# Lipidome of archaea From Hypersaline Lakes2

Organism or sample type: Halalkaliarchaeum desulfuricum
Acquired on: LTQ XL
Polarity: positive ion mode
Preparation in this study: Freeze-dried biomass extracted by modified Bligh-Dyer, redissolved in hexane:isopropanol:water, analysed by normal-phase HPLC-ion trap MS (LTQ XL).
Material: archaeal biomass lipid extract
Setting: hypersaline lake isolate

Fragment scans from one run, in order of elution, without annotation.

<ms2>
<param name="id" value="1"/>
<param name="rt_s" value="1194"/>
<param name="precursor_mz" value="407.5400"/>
<masses>360.4341 361.4426</masses>
<heights>999 226</heights>
</ms2>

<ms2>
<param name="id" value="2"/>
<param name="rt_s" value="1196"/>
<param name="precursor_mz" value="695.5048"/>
<masses>221.1375 223.1827 239.1789 265.2417 292.9421 309.3287 353.2540 367.4154 369.2771 371.3964 397.2336 411.3794 413.2643 414.3448 415.3791 416.4444 457.1355 475.5051 519.6144 563.5431 589.2650 607.5742 608.5455 651.5519 652.5898 675.6541 676.3941</masses>
<heights>244 50 34 237 32 241 162 43 613 83 137 46 620 124 999 177 35 43 93 115 78 401 111 283 72 33 65</heights>
</ms2>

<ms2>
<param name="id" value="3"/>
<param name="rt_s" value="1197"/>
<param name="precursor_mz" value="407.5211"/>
<masses>360.4389 361.4308</masses>
<heights>999 226</heights>
</ms2>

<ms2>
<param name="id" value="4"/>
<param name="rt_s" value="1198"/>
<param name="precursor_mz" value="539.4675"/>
<masses>117.1011 161.2106 169.1728 175.1771 177.1567 221.2405 227.2211 228.2372 257.1929 258.3139 265.1717 266.2266 267.3312 283.2809 301.1980 302.2206 309.2308 327.3189 345.2157 353.3204 371.2711 372.3025 389.3847 407.4929 433.4832 451.4071 452.5425 495.4739 496.5236 519.2933 521.3342</masses>
<heights>80 76 35 34 480 273 394 64 504 128 250 30 33 101 560 90 158 80 80 128 999 158 38 68 47 351 94 268 44 49 110</heights>
</ms2>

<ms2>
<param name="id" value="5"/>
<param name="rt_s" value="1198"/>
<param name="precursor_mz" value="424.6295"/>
<masses>127.1142 179.0378 228.2381 233.2164 239.0160 281.2088 285.3400 293.1378 306.3748 309.3379 323.3688 327.1520 332.3737 346.2578 354.0886 355.0775 357.1876 363.3492 365.2908 370.4549 376.4662 377.4616 378.4650 379.4248 380.2721 386.3752 387.2301 388.3831 389.3672 405.3969 406.4579 407.3698 408.3911 409.4225 416.3675 422.3231</masses>
<heights>67 61 93 54 89 392 52 51 51 55 51 67 67 60 109 58 108 63 97 68 153 91 113 61 67 63 79 272 130 869 549 999 223 54 354 921</heights>
</ms2>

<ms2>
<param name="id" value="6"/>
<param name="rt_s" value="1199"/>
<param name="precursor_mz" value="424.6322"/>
<masses>115.0526 179.1618 184.2304 208.2098 210.9884 213.2391 239.2977 240.2685 279.3174 281.1015 283.2547 288.3577 327.3588 332.4050 338.3452 355.0914 355.9717 357.1287 363.2091 365.3250 366.3851 376.3690 377.4510 378.4328 387.3971 388.4297 394.3035 404.4893 405.3573 406.4624 407.3510 408.4482 414.1339 416.3177 417.0170 422.3613</masses>
<heights>44 59 47 68 51 50 213 64 52 225 43 96 58 55 62 128 85 91 134 110 52 115 183 143 66 186 51 293 675 528 804 179 49 135 52 999</heights>
</ms2>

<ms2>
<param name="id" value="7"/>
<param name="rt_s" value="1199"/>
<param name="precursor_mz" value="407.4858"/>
<masses>360.4070 361.3779 362.4330</masses>
<heights>999 249 37</heights>
</ms2>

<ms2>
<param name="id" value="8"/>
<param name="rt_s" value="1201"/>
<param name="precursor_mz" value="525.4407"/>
<masses>133.1208 177.2147 199.0682 221.1942 243.2431 265.1789 266.2625 283.2668 287.1896 288.3311 309.3589 327.2696 353.3478 371.3607 372.3927 393.4119 419.4145 437.4355 481.4117 482.5450 507.2948</masses>
<heights>417 345 120 236 455 224 39 74 409 59 180 101 126 999 186 62 37 328 257 69 60</heights>
</ms2>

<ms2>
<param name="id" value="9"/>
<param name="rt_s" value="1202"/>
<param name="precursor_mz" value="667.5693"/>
<masses>161.1900 177.1575 178.2274 221.1464 223.2055 265.2108 309.3014 311.3849 327.3731 341.3498 353.4004 371.4255 383.4092 385.2924 386.4209 397.3723 398.3697 415.3153 416.3705 447.3875 472.9205 491.5048 517.4156 535.5894 561.4268 579.5308 580.6299 623.5793 624.6298 649.2630</masses>
<heights>38 326 30 263 44 280 247 46 116 531 168 103 37 601 134 97 33 999 197 99 36 57 36 124 49 445 122 373 76 52</heights>
</ms2>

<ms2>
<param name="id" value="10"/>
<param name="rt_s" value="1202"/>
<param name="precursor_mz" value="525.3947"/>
<masses>117.1306 161.1783 177.1494 199.1091 221.2597 243.2350 244.2847 265.2454 266.1799 283.2737 287.2347 288.2475 309.2202 327.3228 330.9307 349.3345 353.3219 371.2980 372.3307 393.2812 419.2010 437.4233 438.4417 481.3984 482.5067 507.3519</masses>
<heights>41 83 456 128 260 542 76 302 45 88 475 66 139 159 32 42 120 999 122 48 34 367 82 281 65 54</heights>
</ms2>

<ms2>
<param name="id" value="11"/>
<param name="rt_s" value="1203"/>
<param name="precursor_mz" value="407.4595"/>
<masses>360.4081 361.3512 362.3466</masses>
<heights>999 240 42</heights>
</ms2>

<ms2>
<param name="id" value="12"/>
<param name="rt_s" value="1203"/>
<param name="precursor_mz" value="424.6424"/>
<masses>127.1550 155.2049 191.2321 223.2089 236.0619 239.2310 241.0900 253.2053 270.2437 281.1866 289.1015 297.8631 327.2465 341.2846 357.1100 363.2148 364.3710 365.3651 366.3925 370.2078 371.3671 378.4264 380.7403 388.2715 389.3757 393.3546 396.3236 396.9865 405.4228 406.4680 407.3770 408.3402 409.3699 416.3265 422.3933</masses>
<heights>73 62 40 100 38 143 53 50 37 294 73 46 55 53 152 140 51 123 112 41 37 108 71 142 113 34 46 56 999 726 936 345 96 260 937</heights>
</ms2>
